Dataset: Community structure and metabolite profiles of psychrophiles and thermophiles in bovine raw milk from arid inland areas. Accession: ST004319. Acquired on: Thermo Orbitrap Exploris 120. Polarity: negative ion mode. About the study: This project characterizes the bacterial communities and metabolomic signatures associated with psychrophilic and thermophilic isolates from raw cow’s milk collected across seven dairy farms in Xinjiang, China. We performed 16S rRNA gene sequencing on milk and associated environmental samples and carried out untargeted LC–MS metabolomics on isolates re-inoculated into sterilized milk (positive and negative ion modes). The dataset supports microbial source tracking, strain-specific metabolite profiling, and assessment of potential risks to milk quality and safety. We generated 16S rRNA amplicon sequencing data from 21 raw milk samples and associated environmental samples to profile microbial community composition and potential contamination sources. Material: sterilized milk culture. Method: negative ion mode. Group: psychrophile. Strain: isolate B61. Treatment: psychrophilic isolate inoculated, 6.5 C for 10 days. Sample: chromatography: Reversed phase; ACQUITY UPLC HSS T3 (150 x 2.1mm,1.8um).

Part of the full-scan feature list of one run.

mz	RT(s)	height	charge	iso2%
561.0240	374	2.9e4	-	-
138.8903	374	2.6e4	-	-
136.8632	375	6.5e4	-	-
747.5659	375	5.8e4	-	-
799.1655	375	5.3e4	-	-
540.0769	375	5.2e4	-	-
523.3320	375	4.9e4	-	-
527.0930	375	4.6e4	-	-
611.1633	375	4.1e4	-	-
789.1713	375	3.8e4	-	-
225.0619	375	1.7e5	-	-
826.1853	375	9.3e4	-	-
713.1298	375	8.2e4	-	-
142.9292	375	4.0e4	-	-
881.1242	375	3.6e4	-	-
349.2418	375	3.3e4	-	-
795.1793	375	7.3e4	-	-
437.2681	375	5.3e4	-	-
183.0050	375	4.8e4	-	-
621.2736	375	4.4e4	-	-
902.5230	375	4.2e4	-	-
446.3496	375	3.7e4	-	-
521.0657	376	1.2e5	-	-
503.0999	376	8.5e4	-	-
102.9323	376	6.8e4	-	-
729.5454	376	5.8e4	-	-
651.0888	376	4.5e4	-	-
397.2390	376	4.4e4	-	-
861.6418	376	3.9e4	-	-
591.1219	376	3.3e4	-	-
473.2832	376	1.4e5	1	-
309.1535	376	1.0e5	-	-
244.9857	376	5.2e4	-	-
255.1968	376	4.2e4	-	-
976.1748	376	5.8e4	-	-
848.5949	376	4.6e4	-	-
174.9563	376	4.3e4	-	-
681.5097	376	4.2e4	-	-
847.5841	376	4.1e4	-	-
348.2759	376	1.2e5	-	-
997.6237	376	1.1e5	1	-
573.1308	376	6.0e4	-	-
767.5477	376	5.2e4	-	-
521.1172	376	4.2e4	-	-
740.5242	376	4.0e4	-	-
440.4198	376	3.7e4	-	-
121.9998	376	3.7e4	-	-
859.1913	377	9.9e4	-	-
491.1788	377	5.8e4	-	-
209.0671	377	4.9e4	-	-
294.8315	377	4.7e4	-	-
863.1779	377	4.6e4	-	-
855.5981	377	4.0e4	-	-
861.6966	377	3.0e4	-	-
489.2784	377	1.5e5	-	-
138.0199	377	4.9e4	-	-
161.9360	377	4.8e4	-	-
355.2856	377	4.3e4	-	-
616.1436	377	4.2e4	-	-
356.3257	377	3.9e4	-	-
726.6264	377	3.8e4	-	-
499.3802	377	3.5e4	-	-
577.1837	377	3.5e4	-	-
869.6490	377	3.4e4	-	-
733.0773	377	2.0e5	1	-
293.2128	377	1.0e5	-	-
481.2224	377	1.0e5	-	-
653.1163	377	9.4e4	-	-
516.1260	377	4.3e4	-	-
327.2546	377	4.2e4	-	-
125.9291	377	3.9e4	-	-
202.0441	377	3.8e4	-	-
256.0726	377	3.7e4	-	-
650.0910	378	1.1e5	1	-
145.9238	378	7.8e4	-	-
890.1969	378	7.4e4	-	-
776.5498	378	5.9e4	-	-
748.5241	378	5.7e4	-	-
717.5275	378	4.8e4	-	-
857.6209	378	4.2e4	-	-
285.2440	378	9.0e4	-	-
585.1306	378	7.2e4	-	-
716.1590	378	7.0e4	-	-
294.0100	378	5.3e4	-	-
475.2003	378	3.9e4	-	-
792.1742	378	3.8e4	-	-
463.0967	378	5.1e4	-	-
156.9781	378	4.1e4	-	-
479.2249	378	1.5e5	-	-
645.3899	378	1.3e5	1	-
769.1151	379	5.9e4	-	-
533.3161	379	5.9e4	-	-
657.1926	379	4.3e4	-	-
708.1518	379	4.1e4	-	-
471.1206	379	1.3e5	-	-
539.0757	379	1.1e5	-	-
701.5344	379	6.9e4	-	-
807.5941	379	6.5e4	-	-
423.1820	379	5.3e4	-	-
339.2000	379	4.5e4	-	-
794.5477	379	4.5e4	-	-
403.1278	379	1.4e5	-	-
439.4163	379	1.3e5	-	-
551.3091	379	9.6e4	-	-
317.2127	379	8.1e4	-	-
954.2090	379	5.6e4	-	-
699.1693	379	4.0e4	-	-
528.1833	379	3.7e4	-	-
697.4815	380	4.8e4	-	-
349.2415	380	4.4e4	-	-
544.2809	380	4.2e4	-	-
140.9832	380	3.9e4	-	-
715.1303	380	1.7e5	-	-
797.0896	380	1.7e5	1	-
741.0577	380	1.4e5	1	-
812.9876	380	1.3e5	1	-
515.1243	380	1.2e5	-	-
825.0848	380	1.1e5	1	-
947.4690	380	1.1e5	1	-
102.2737	380	9.8e4	-	-
329.1095	380	7.2e4	-	-
758.0481	380	7.0e4	-	-
649.1430	380	6.8e4	-	-
353.1975	380	5.6e4	-	-
102.3851	380	5.6e4	-	-
717.1246	380	4.9e4	-	-
896.1741	380	4.7e4	-	-
280.2369	380	4.3e4	-	-
830.9546	380	1.8e5	1	66
423.2181	380	1.3e5	-	-
884.4715	380	1.0e5	1	91
923.2035	380	6.7e4	-	-
182.9888	380	6.5e4	-	-
132.9237	380	5.2e4	-	-
122.0250	380	3.9e4	-	-
637.1459	380	3.5e4	-	-
612.1160	381	5.6e4	-	-
540.0772	381	4.9e4	-	-
619.4232	381	3.6e4	-	-
855.6611	381	7.7e4	-	-
256.0725	381	4.4e4	-	-
648.4694	381	4.0e4	-	-
761.4017	381	3.4e4	-	-
373.0455	381	1.3e5	-	-
506.2439	381	5.8e4	-	-
455.0280	381	5.0e4	-	-
902.5240	381	4.7e4	-	-
138.0199	381	4.5e4	-	-
842.5904	381	4.4e4	-	-
648.0935	381	1.4e5	-	-
470.9967	381	8.5e4	-	-
674.5157	381	6.3e4	-	-
824.5796	381	6.3e4	-	-
987.2160	381	5.9e4	-	-
472.9937	381	5.1e4	-	-
209.0673	382	5.4e4	-	-
481.3654	382	5.2e4	-	-
940.7334	382	3.8e4	-	-
688.4935	382	7.2e4	-	-
651.0875	382	5.5e4	-	-
826.1848	382	5.1e4	-	-
889.0972	383	1.9e5	1	-
100.1348	383	1.8e5	-	-
861.1017	383	1.5e5	1	-
779.1424	383	1.1e5	-	-
713.1569	383	7.8e4	-	-
298.2474	383	7.1e4	-	-
816.5744	383	4.3e4	-	-
155.8659	383	9.2e4	-	-
905.5416	383	6.5e4	-	-
960.1864	383	5.9e4	-	-
702.5097	383	5.1e4	-	-
174.0492	383	4.7e4	-	-
422.0800	383	4.6e4	-	-
641.0916	383	4.0e4	-	-
100.9612	383	4.9e4	-	-
244.9857	383	4.9e4	-	-
681.5087	383	4.5e4	-	-
781.1385	383	4.4e4	-	-
920.1987	383	4.1e4	-	-
551.1953	383	3.8e4	-	-
647.3965	383	1.4e5	1	-
397.3692	383	6.0e4	-	-
717.5278	383	4.7e4	-	-
857.1754	383	3.8e4	-	-
569.3672	383	3.4e4	-	-
327.2545	384	7.1e4	-	-
769.1148	384	5.3e4	-	-
921.1902	384	4.9e4	-	-
675.1121	384	4.6e4	-	-
855.5969	384	4.4e4	-	-
509.3522	384	4.4e4	-	-
153.8688	384	1.3e5	-	-
509.1705	384	6.0e4	-	-
459.2954	384	4.1e4	-	-
526.0921	384	1.5e5	-	-
395.2658	384	6.4e4	-	-
141.9240	384	5.2e4	-	-
638.2880	384	4.4e4	-	-
471.3485	385	1.1e5	-	-
